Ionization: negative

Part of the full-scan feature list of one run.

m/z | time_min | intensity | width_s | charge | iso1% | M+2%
873.094 | 1.29 | 3.9e1 | 11 | - | - | -
573.970 | 1.29 | 2.0e1 | 5 | - | - | -
620.029 | 1.31 | 6.7e1 | 11 | - | - | -
491.965 | 1.31 | 3.7e1 | 11 | - | - | -
669.041 | 1.31 | 2.4e1 | 8 | - | - | -
560.930 | 1.33 | 3.7e1 | 12 | - | - | -
250.945 | 1.33 | 3.0e1 | 7 | - | - | -
742.073 | 1.34 | 3.1e1 | 11 | - | - | -
197.908 | 1.36 | 2.1e1 | 10 | - | - | -
137.011 | 1.38 | 1.9e1 | 13 | - | - | -
158.895 | 1.41 | 3.0e1 | 17 | - | - | -
159.894 | 1.43 | 4.5e1 | 36 | - | - | -
248.941 | 1.43 | 3.8e1 | 22 | - | - | -
404.948 | 1.43 | 2.3e1 | 10 | - | - | -
540.060 | 1.45 | 7.6e2 | 4 | - | - | -
662.105 | 1.45 | 1.8e2 | 5 | - | - | -
246.943 | 1.45 | 2.9e1 | 14 | - | - | -
404.955 | 1.45 | 2.4e1 | 10 | - | - | -
191.021 | 1.46 | 1.2e2 | 5 | - | - | -
1100.168 | 1.46 | 1.1e2 | 6 | - | - | -
913.283 | 1.46 | 7.7e1 | 5 | 1 | 51 | 23
111.010 | 1.46 | 6.6e1 | 4 | - | - | -
406.954 | 1.46 | 3.5e1 | 8 | - | - | -
403.945 | 1.46 | 2.3e1 | 4 | - | - | -
1121.053 | 1.48 | 8.1e1 | 6 | - | - | -
680.992 | 1.48 | 4.7e1 | 5 | - | - | -
316.901 | 1.48 | 3.4e1 | 6 | - | - | -
554.966 | 1.48 | 2.6e1 | 7 | - | - | -
677.987 | 1.48 | 2.3e1 | 5 | - | - | -
404.132 | 1.48 | 2.3e1 | 6 | - | - | -
437.056 | 1.50 | 2.4e3 | 5 | - | - | -
438.046 | 1.50 | 2.4e3 | 6 | - | - | -
436.695 | 1.50 | 1.6e3 | 4 | - | - | -
436.373 | 1.50 | 1.3e3 | 5 | 1 | 14 | -
911.057 | 1.50 | 1.2e3 | 4 | 1 | 32 | 45
873.100 | 1.50 | 9.0e2 | 5 | 1 | 32 | 33
439.055 | 1.50 | 5.1e2 | 4 | - | - | -
372.048 | 1.50 | 3.7e2 | 5 | - | - | -
929.018 | 1.50 | 3.0e2 | 4 | 1 | 40 | 82
563.928 | 1.50 | 2.7e2 | 4 | - | - | -
561.930 | 1.50 | 1.9e2 | 4 | - | - | -
926.014 | 1.50 | 1.3e2 | 4 | - | - | -
562.927 | 1.50 | 1.3e2 | 5 | - | - | -
437.816 | 1.50 | 1.2e2 | 5 | - | - | -
559.927 | 1.50 | 9.3e1 | 5 | - | - | -
895.087 | 1.50 | 5.8e1 | 5 | - | - | -
1028.990 | 1.50 | 5.8e1 | 5 | - | - | -
649.969 | 1.50 | 4.6e1 | 3 | - | - | -
966.976 | 1.50 | 4.3e1 | 4 | - | - | -
421.023 | 1.50 | 4.0e1 | 4 | - | - | -
290.984 | 1.50 | 2.7e1 | 6 | - | - | -
639.892 | 1.50 | 2.3e1 | 5 | - | - | -
565.926 | 1.51 | 1.1e2 | 6 | - | - | -
491.971 | 1.51 | 1.1e2 | 7 | - | - | -
493.962 | 1.51 | 5.6e1 | 7 | - | - | -
577.926 | 1.51 | 2.7e1 | 13 | - | - | -
619.891 | 1.51 | 2.5e1 | 8 | - | - | -
538.974 | 1.51 | 2.2e1 | 5 | - | - | -
661.913 | 1.53 | 2.5e1 | 8 | - | - | -
246.939 | 1.55 | 4.0e1 | 19 | - | - | -
250.944 | 1.55 | 2.9e1 | 6 | - | - | -
128.036 | 1.58 | 9.1e1 | 5 | - | - | -
258.892 | 1.62 | 3.8e1 | 8 | - | - | -
620.030 | 1.62 | 3.2e1 | 21 | - | - | -
349.932 | 1.62 | 3.1e1 | 7 | - | - | -
622.882 | 1.62 | 2.9e1 | 7 | - | - | -
402.949 | 1.63 | 2.5e2 | 6 | - | - | -
115.004 | 1.63 | 1.6e2 | 6 | 1 | 11 | -
515.954 | 1.63 | 1.6e2 | 5 | - | - | -
445.945 | 1.63 | 6.6e1 | 5 | - | - | -
257.898 | 1.63 | 4.6e1 | 5 | - | - | -
395.950 | 1.63 | 3.1e1 | 6 | - | - | -
259.901 | 1.63 | 2.7e1 | 5 | - | - | -
404.943 | 1.65 | 1.2e2 | 6 | - | - | -
286.936 | 1.65 | 8.7e1 | 6 | - | - | -
260.897 | 1.65 | 6.4e1 | 6 | - | - | -
571.874 | 1.65 | 4.3e1 | 5 | - | - | -
250.947 | 1.65 | 2.9e1 | 10 | - | - | -
198.957 | 1.65 | 2.9e1 | 7 | - | - | -
620.884 | 1.65 | 2.0e1 | 8 | - | - | -
248.942 | 1.70 | 3.6e1 | 6 | - | - | -
159.895 | 1.72 | 5.3e1 | 52 | - | - | -
600.089 | 1.77 | 1.9e1 | 7 | - | - | -
598.096 | 1.79 | 1.1e2 | 4 | - | - | -
438.039 | 1.79 | 4.5e1 | 10 | - | - | -
188.057 | 1.79 | 2.8e1 | 4 | - | - | -
554.128 | 1.79 | 2.6e1 | 11 | - | - | -
763.223 | 1.82 | 3.6e2 | 6 | 1 | 31 | 18
246.942 | 1.82 | 2.7e1 | 16 | - | - | -
611.151 | 1.85 | 9.7e3 | 4 | 1 | 20 | 11
667.070 | 1.85 | 8.0e2 | 4 | 1 | 26 | 52
649.109 | 1.85 | 3.3e2 | 3 | 1 | 28 | -
739.032 | 1.85 | 2.9e2 | 4 | 1 | 23 | -
737.034 | 1.85 | 2.4e2 | 5 | - | - | -
665.070 | 1.85 | 2.3e2 | 3 | - | - | -
664.064 | 1.85 | 2.2e2 | 5 | - | - | -
738.034 | 1.85 | 1.8e2 | 5 | - | - | -
736.030 | 1.85 | 1.8e2 | 3 | - | - | -
735.032 | 1.85 | 1.3e2 | 5 | - | - | -
660.071 | 1.85 | 5.9e1 | 4 | - | - | -
673.065 | 1.85 | 5.1e1 | 3 | - | - | -
705.035 | 1.85 | 5.1e1 | 8 | - | - | -
674.053 | 1.85 | 4.1e1 | 4 | - | - | -
513.150 | 1.87 | 3.9e2 | 5 | - | - | -
306.077 | 1.87 | 5.0e1 | 7 | - | - | -
1339.415 | 1.87 | 3.6e1 | 6 | - | - | -
337.047 | 1.90 | 5.0e2 | 3 | - | - | -
450.055 | 1.97 | 2.7e3 | 3 | - | - | -
452.059 | 1.97 | 7.3e2 | 5 | - | - | -
451.067 | 1.97 | 6.9e2 | 3 | - | - | -
577.944 | 1.97 | 5.5e1 | 4 | - | - | -
130.088 | 2.01 | 3.3e1 | 7 | - | - | -
568.089 | 2.02 | 4.7e2 | 4 | - | - | -
685.187 | 2.02 | 1.9e2 | 6 | 1 | 27 | -
1080.338 | 2.04 | 2.5e1 | 5 | - | - | -
645.196 | 2.06 | 2.1e2 | 4 | - | - | -
304.793 | 2.09 | 3.0e1 | 9 | - | - | -
777.234 | 2.13 | 4.9e1 | 6 | - | - | -
248.940 | 2.16 | 2.8e1 | 15 | - | - | -
436.050 | 2.23 | 2.0e1 | 5 | - | - | -
643.121 | 2.24 | 1.4e3 | 4 | 1 | 30 | 23
699.040 | 2.24 | 2.9e2 | 4 | - | - | -
701.043 | 2.24 | 1.7e2 | 4 | - | - | -
739.019 | 2.24 | 3.4e1 | 3 | - | - | -
777.229 | 2.24 | 2.9e1 | 5 | - | - | -
696.030 | 2.26 | 5.8e1 | 5 | - | - | -
738.036 | 2.26 | 2.4e1 | 9 | - | - | -
309.119 | 2.26 | 2.3e1 | 7 | - | - | -
536.116 | 2.28 | 7.0e2 | 4 | - | - | -
250.947 | 2.31 | 2.9e1 | 12 | - | - | -
160.894 | 2.33 | 6.3e1 | 114 | - | - | -
161.894 | 2.35 | 3.3e1 | 12 | - | - | -
247.946 | 2.35 | 2.1e1 | 7 | - | - | -
464.075 | 2.36 | 6.7e2 | 5 | - | - | -
246.936 | 2.38 | 2.6e1 | 10 | - | - | -
341.096 | 2.40 | 3.6e1 | 3 | - | - | -
479.045 | 2.55 | 2.3e2 | 3 | - | - | -
478.034 | 2.55 | 4.7e1 | 8 | - | - | -
246.941 | 2.58 | 3.1e1 | 13 | - | - | -
156.067 | 2.60 | 3.1e1 | 3 | - | - | -
167.035 | 2.62 | 4.1e1 | 5 | - | - | -
246.936 | 2.65 | 3.2e1 | 12 | - | - | -
250.949 | 2.67 | 3.3e1 | 12 | - | - | -
727.205 | 2.69 | 1.1e2 | 4 | - | - | -
138.056 | 2.70 | 1.6e2 | 3 | - | - | -
121.031 | 2.72 | 3.3e1 | 4 | - | - | -
144.903 | 2.72 | 1.9e1 | 6 | - | - | -
306.078 | 2.74 | 1.0e2 | 3 | - | - | -
436.043 | 2.81 | 2.4e1 | 10 | - | - | -
479.096 | 2.82 | 6.3e2 | 3 | - | - | -
675.095 | 2.84 | 6.0e2 | 4 | 1 | 31 | 20
678.091 | 2.84 | 4.7e1 | 6 | - | - | -
306.795 | 2.86 | 2.0e1 | 18 | - | - | -
248.944 | 2.89 | 3.7e1 | 69 | - | - | -
250.943 | 2.89 | 3.7e1 | 12 | - | - | -
727.199 | 2.92 | 5.2e2 | 4 | - | - | -
781.098 | 2.92 | 1.9e1 | 6 | - | - | -
246.940 | 2.94 | 3.7e1 | 18 | - | - | -
729.163 | 2.96 | 8.4e1 | 8 | - | - | -
137.006 | 2.98 | 2.2e1 | 13 | - | - | -
305.784 | 2.98 | 1.9e1 | 9 | - | - | -
675.093 | 3.01 | 8.0e1 | 12 | - | - | -
306.080 | 3.03 | 2.5e2 | 3 | - | - | -
161.896 | 3.04 | 4.2e1 | 41 | - | - | -
390.137 | 3.06 | 4.2e1 | 5 | - | - | -
477.966 | 3.08 | 8.1e1 | 3 | - | - | -
643.140 | 3.08 | 2.3e1 | 8 | - | - | -
437.051 | 3.09 | 6.1e1 | 5 | - | - | -
323.136 | 3.11 | 9.6e2 | 4 | - | - | -
451.022 | 3.11 | 1.3e2 | 5 | - | - | -
537.064 | 3.11 | 3.4e1 | 8 | - | - | -
731.014 | 3.15 | 2.4e1 | 10 | - | - | -
371.100 | 3.18 | 1.2e2 | 3 | - | - | -
489.024 | 3.23 | 6.1e1 | 7 | - | - | -
161.895 | 3.25 | 4.3e1 | 10 | - | - | -
551.182 | 3.26 | 1.8e2 | 5 | - | - | -
146.898 | 3.28 | 2.6e1 | 21 | - | - | -
493.112 | 3.35 | 2.5e3 | 3 | 1 | 29 | -
596.033 | 3.35 | 7.8e1 | 6 | - | - | -
706.041 | 3.35 | 3.3e1 | 6 | - | - | -
448.063 | 3.37 | 2.5e3 | 4 | - | - | -
449.056 | 3.37 | 2.0e3 | 4 | 1 | 27 | -
574.945 | 3.37 | 2.6e2 | 6 | - | - | -
463.054 | 3.37 | 1.7e2 | 3 | - | - | -
445.041 | 3.37 | 7.2e1 | 5 | - | - | -
502.978 | 3.38 | 1.4e2 | 5 | - | - | -
545.979 | 3.38 | 7.4e1 | 5 | - | - | -
223.062 | 3.40 | 3.1e2 | 3 | - | - | -
533.049 | 3.40 | 9.2e1 | 3 | - | - | -
531.032 | 3.42 | 2.7e1 | 9 | - | - | -
306.789 | 3.42 | 2.2e1 | 8 | - | - | -
250.944 | 3.47 | 3.0e1 | 13 | - | - | -
455.100 | 3.52 | 9.7e1 | 5 | 1 | 21 | -
246.938 | 3.55 | 2.5e1 | 14 | - | - | -
146.901 | 3.57 | 2.9e1 | 28 | - | - | -
1134.315 | 3.59 | 2.9e1 | 3 | - | - | -
159.896 | 3.62 | 5.9e1 | 91 | - | - | -
630.131 | 3.64 | 5.6e1 | 4 | - | - | -
246.941 | 3.64 | 2.2e1 | 6 | - | - | -
158.894 | 3.66 | 4.3e1 | 111 | - | - | -
533.032 | 3.66 | 3.4e1 | 4 | - | - | -
386.115 | 3.66 | 2.3e1 | 8 | - | - | -
143.901 | 3.66 | 1.9e1 | 21 | - | - | -
385.121 | 3.69 | 1.6e2 | 10 | - | - | -
1133.322 | 3.71 | 2.8e2 | 3 | - | - | -
882.116 | 3.71 | 1.5e2 | 6 | - | - | -
361.011 | 3.71 | 6.6e1 | 3 | - | - | -
643.112 | 3.71 | 2.4e1 | 7 | - | - | -
739.219 | 3.72 | 1.1e4 | 4 | 1 | 26 | 8
841.147 | 3.72 | 4.8e2 | 4 | - | - | -
887.123 | 3.72 | 1.5e2 | 5 | 1 | 52 | -
839.143 | 3.72 | 1.3e2 | 4 | - | - | -
248.941 | 3.76 | 3.3e1 | 38 | - | - | -
583.204 | 3.77 | 4.6e1 | 5 | - | - | -
386.122 | 3.79 | 1.7e3 | 5 | - | - | -
873.171 | 3.79 | 1.3e3 | 3 | - | - | -
531.019 | 3.79 | 7.0e2 | 5 | - | - | -
875.169 | 3.79 | 6.9e2 | 3 | 1 | 39 | -
529.010 | 3.79 | 4.2e2 | 4 | - | - | -
528.014 | 3.79 | 3.9e2 | 5 | - | - | -
525.011 | 3.79 | 3.1e2 | 4 | - | - | -
535.047 | 3.79 | 2.4e2 | 5 | - | - | -
551.181 | 3.79 | 2.4e2 | 5 | - | - | -
871.171 | 3.79 | 2.3e2 | 7 | - | - | -
247.064 | 3.79 | 2.1e2 | 6 | - | - | -
338.053 | 3.79 | 1.8e2 | 3 | - | - | -
537.051 | 3.79 | 5.9e1 | 6 | - | - | -
557.010 | 3.79 | 3.9e1 | 7 | - | - | -
654.894 | 3.79 | 3.7e1 | 6 | - | - | -
447.058 | 3.79 | 2.7e1 | 7 | - | - | -
533.042 | 3.81 | 7.2e2 | 4 | - | - | -
223.063 | 3.81 | 4.2e2 | 4 | 1 | 18 | -
295.083 | 3.81 | 4.6e1 | 4 | - | - | -
611.154 | 3.81 | 3.3e1 | 23 | - | - | -
385.112 | 3.83 | 1.9e3 | 7 | - | - | -
159.893 | 3.84 | 4.9e1 | 11 | - | - | -
502.047 | 3.86 | 4.3e1 | 4 | - | - | -
608.983 | 3.88 | 2.3e1 | 7 | - | - | -
478.071 | 3.89 | 1.8e3 | 4 | - | - | -
873.173 | 3.89 | 7.4e2 | 5 | 1 | 41 | -
481.067 | 3.89 | 3.4e2 | 4 | - | - | -
493.064 | 3.89 | 2.6e2 | 5 | 1 | 26 | -
955.140 | 3.89 | 1.7e2 | 5 | - | - | -
861.182 | 3.89 | 1.1e2 | 4 | - | - | -
1013.060 | 3.89 | 8.9e1 | 3 | - | - | -
891.181 | 3.89 | 3.7e1 | 5 | - | - | -
1029.253 | 3.91 | 1.2e2 | 6 | - | - | -
551.185 | 3.93 | 3.4e2 | 4 | - | - | -
389.130 | 3.93 | 2.7e2 | 9 | - | - | -
531.011 | 3.93 | 1.1e2 | 5 | - | - | -
755.205 | 3.93 | 8.2e1 | 8 | - | - | -
739.206 | 3.93 | 2.7e1 | 6 | - | - | -
696.073 | 3.93 | 2.4e1 | 9 | - | - | -
385.115 | 3.94 | 1.4e3 | 4 | - | - | -
205.050 | 3.94 | 1.7e2 | 3 | - | - | -
223.063 | 3.94 | 1.3e2 | 5 | - | - | -
769.225 | 3.94 | 4.5e1 | 5 | - | - | -
681.248 | 3.96 | 3.6e2 | 3 | 1 | 40 | 17
783.170 | 3.96 | 3.4e1 | 5 | - | - | -
431.196 | 3.98 | 7.9e2 | 4 | - | - | -
385.189 | 3.98 | 4.3e2 | 3 | - | - | -
667.195 | 3.98 | 1.1e2 | 6 | - | - | -
433.203 | 3.98 | 7.9e1 | 4 | - | - | -
390.128 | 4.00 | 7.7e1 | 4 | - | - | -
717.286 | 4.01 | 2.0e1 | 3 | - | - | -
879.337 | 4.03 | 3.9e1 | 5 | - | - | -
304.795 | 4.06 | 2.1e1 | 5 | - | - | -
755.213 | 4.08 | 1.2e2 | 5 | - | - | -
534.172 | 4.10 | 2.8e1 | 5 | - | - | -
140.902 | 4.10 | 1.9e1 | 39 | - | - | -
667.185 | 4.11 | 2.6e1 | 6 | - | - | -
648.682 | 4.11 | 2.4e1 | 7 | - | - | -
352.106 | 4.13 | 3.1e2 | 6 | - | - | -
172.098 | 4.13 | 2.9e2 | 4 | - | - | -
130.088 | 4.13 | 1.7e2 | 4 | - | - | -
1341.363 | 4.13 | 1.2e2 | 5 | 1 | 69 | -
826.258 | 4.13 | 5.9e1 | 6 | - | - | -
551.181 | 4.15 | 4.4e1 | 7 | - | - | -
659.129 | 4.17 | 4.3e2 | 4 | - | - | -
209.046 | 4.17 | 3.4e2 | 4 | - | - | -
133.014 | 4.17 | 2.1e2 | 6 | - | - | -
160.894 | 4.17 | 6.8e1 | 89 | - | - | -
144.899 | 4.17 | 2.6e1 | 29 | - | - | -
739.214 | 4.18 | 1.3e2 | 3 | - | - | -
447.049 | 4.18 | 2.4e1 | 9 | - | - | -
308.782 | 4.18 | 2.0e1 | 13 | - | - | -
161.896 | 4.20 | 4.7e1 | 57 | - | - | -
164.897 | 4.20 | 4.7e1 | 145 | - | - | -
675.091 | 4.20 | 2.3e1 | 10 | - | - | -
402.095 | 4.23 | 3.5e2 | 5 | - | - | -
235.121 | 4.23 | 2.6e2 | 5 | - | - | -
739.051 | 4.23 | 1.2e2 | 4 | - | - | -
643.254 | 4.23 | 9.3e1 | 3 | - | - | -
420.036 | 4.23 | 9.3e1 | 5 | - | - | -
736.053 | 4.23 | 8.0e1 | 6 | - | - | -
339.043 | 4.23 | 6.2e1 | 4 | - | - | -
593.155 | 4.25 | 2.5e3 | 4 | 1 | 35 | -
137.011 | 4.27 | 2.0e1 | 22 | - | - | -
146.899 | 4.29 | 3.0e1 | 12 | - | - | -
513.207 | 4.30 | 3.4e1 | 4 | - | - | -
944.365 | 4.34 | 3.8e1 | 4 | - | - | -
248.942 | 4.34 | 2.9e1 | 24 | - | - | -
161.893 | 4.42 | 3.9e1 | 16 | - | - | -
797.334 | 4.44 | 1.4e2 | 5 | 1 | 42 | -
813.330 | 4.46 | 1.2e2 | 7 | - | - | -
385.149 | 4.47 | 2.9e1 | 6 | - | - | -
478.069 | 4.49 | 2.4e3 | 4 | - | - | -
446.045 | 4.49 | 2.3e3 | 4 | - | - | -
479.071 | 4.49 | 1.8e3 | 4 | - | - | -
447.056 | 4.49 | 1.4e3 | 4 | - | - | -
448.058 | 4.49 | 6.9e2 | 4 | - | - | -
1013.064 | 4.49 | 2.7e2 | 4 | - | - | -
579.002 | 4.49 | 2.6e2 | 5 | - | - | -
532.992 | 4.49 | 2.3e2 | 4 | - | - | -
543.067 | 4.49 | 1.3e2 | 4 | - | - | -
601.955 | 4.49 | 1.2e2 | 4 | - | - | -
784.161 | 4.49 | 1.1e2 | 4 | - | - | -
582.002 | 4.49 | 4.9e1 | 4 | - | - | -
431.195 | 4.52 | 7.0e2 | 4 | 1 | 27 | -
302.788 | 4.57 | 2.0e1 | 12 | - | - | -
577.160 | 4.59 | 3.9e3 | 4 | 1 | 38 | 10
725.088 | 4.59 | 2.3e2 | 4 | - | - | -
723.056 | 4.59 | 1.7e2 | 4 | - | - | -
721.052 | 4.59 | 1.4e2 | 3 | - | - | -
385.118 | 4.59 | 8.9e1 | 5 | - | - | -
680.096 | 4.59 | 7.3e1 | 4 | - | - | -
633.272 | 4.61 | 2.2e1 | 5 | - | - | -
565.197 | 4.63 | 1.7e2 | 3 | - | - | -
991.247 | 4.64 | 6.4e1 | 10 | 1 | 45 | -
146.900 | 4.64 | 3.0e1 | 20 | - | - | -
521.208 | 4.66 | 2.9e2 | 3 | - | - | -
161.897 | 4.66 | 3.7e1 | 12 | - | - | -
781.305 | 4.68 | 1.6e2 | 7 | 1 | 43 | -
974.255 | 4.68 | 2.9e1 | 6 | - | - | -
144.897 | 4.68 | 2.5e1 | 19 | - | - | -
161.894 | 4.69 | 3.6e1 | 6 | - | - | -
717.285 | 4.74 | 7.8e1 | 9 | - | - | -
246.939 | 4.74 | 2.6e1 | 8 | - | - | -
463.149 | 4.76 | 1.9e2 | 4 | - | - | -
563.051 | 4.76 | 7.6e1 | 5 | - | - | -
250.946 | 4.76 | 2.6e1 | 37 | - | - | -
389.128 | 4.78 | 3.3e2 | 5 | 1 | 26 | -
665.161 | 4.80 | 2.2e1 | 4 | - | - | -
649.182 | 4.81 | 2.0e2 | 5 | 1 | 39 | -
248.945 | 4.81 | 2.4e1 | 8 | - | - | -
505.142 | 4.85 | 3.9e2 | 4 | 1 | 31 | -
891.084 | 4.85 | 1.1e2 | 6 | - | - | -
514.971 | 4.85 | 4.4e1 | 8 | - | - | -
508.955 | 4.85 | 3.0e1 | 9 | - | - | -
679.160 | 4.86 | 4.5e3 | 4 | 1 | 35 | -
677.143 | 4.86 | 2.4e3 | 4 | 1 | 38 | -
735.081 | 4.86 | 1.8e3 | 8 | 1 | 36 | 45
340.080 | 4.86 | 1.5e3 | 4 | - | - | -
1075.165 | 4.86 | 1.4e3 | 4 | 1 | 54 | 55
223.529 | 4.86 | 1.0e3 | 4 | - | - | -
807.043 | 4.86 | 1.0e3 | 4 | 1 | 36 | 43
224.070 | 4.86 | 9.7e2 | 5 | - | - | -
805.043 | 4.86 | 8.4e2 | 4 | 1 | 73 | -
804.040 | 4.86 | 7.1e2 | 4 | - | - | -
801.042 | 4.86 | 5.2e2 | 4 | 1 | 39 | 83
133.014 | 4.86 | 3.9e2 | 5 | - | - | -
439.005 | 4.86 | 3.9e2 | 5 | - | - | -
225.066 | 4.86 | 3.7e2 | 3 | - | - | -
1073.155 | 4.86 | 3.2e2 | 3 | - | - | -
728.078 | 4.86 | 2.9e2 | 4 | 1 | 50 | 51
427.112 | 4.86 | 2.1e2 | 5 | 1 | 25 | -
517.144 | 4.86 | 2.0e2 | 6 | - | - | -
1079.172 | 4.86 | 2.0e2 | 3 | - | - | -
222.054 | 4.86 | 1.7e2 | 6 | - | - | -
1811.263 | 4.86 | 1.5e2 | 4 | - | - | -
338.069 | 4.86 | 1.4e2 | 4 | - | - | -
484.972 | 4.86 | 1.2e2 | 9 | - | - | -
238.053 | 4.86 | 1.2e2 | 5 | - | - | -
731.074 | 4.86 | 1.2e2 | 4 | - | - | -
1203.047 | 4.86 | 1.1e2 | 5 | 1 | 51 | -
208.039 | 4.86 | 1.0e2 | 5 | - | - | -
1471.172 | 4.86 | 1.0e2 | 6 | 1 | 67 | 97
895.092 | 4.86 | 1.0e2 | 7 | - | - | -
355.076 | 4.86 | 9.9e1 | 5 | - | - | -
207.031 | 4.86 | 9.3e1 | 4 | - | - | -
695.156 | 4.86 | 9.0e1 | 4 | - | - | -
179.071 | 4.86 | 8.2e1 | 5 | - | - | -
740.072 | 4.86 | 8.1e1 | 8 | - | - | -
510.968 | 4.86 | 7.7e1 | 5 | - | - | -
225.352 | 4.86 | 7.0e1 | 5 | - | - | -
741.081 | 4.86 | 6.8e1 | 6 | - | - | -
226.077 | 4.86 | 6.8e1 | 3 | - | - | -
1071.149 | 4.86 | 6.4e1 | 7 | - | - | -
193.053 | 4.86 | 5.9e1 | 7 | - | - | -
1469.166 | 4.86 | 5.6e1 | 7 | - | - | -
401.135 | 4.86 | 5.0e1 | 8 | - | - | -
163.042 | 4.86 | 4.6e1 | 7 | - | - | -
767.068 | 4.86 | 4.0e1 | 7 | - | - | -
1206.047 | 4.86 | 3.8e1 | 7 | 1 | 81 | -
933.945 | 4.86 | 3.7e1 | 4 | - | - | -
209.046 | 4.86 | 3.3e1 | 7 | - | - | -
190.887 | 4.86 | 2.7e1 | 9 | - | - | -
732.071 | 4.88 | 8.9e2 | 8 | 1 | 75 | -
649.189 | 4.88 | 1.9e2 | 7 | - | - | -
463.151 | 4.88 | 1.5e2 | 4 | - | - | -
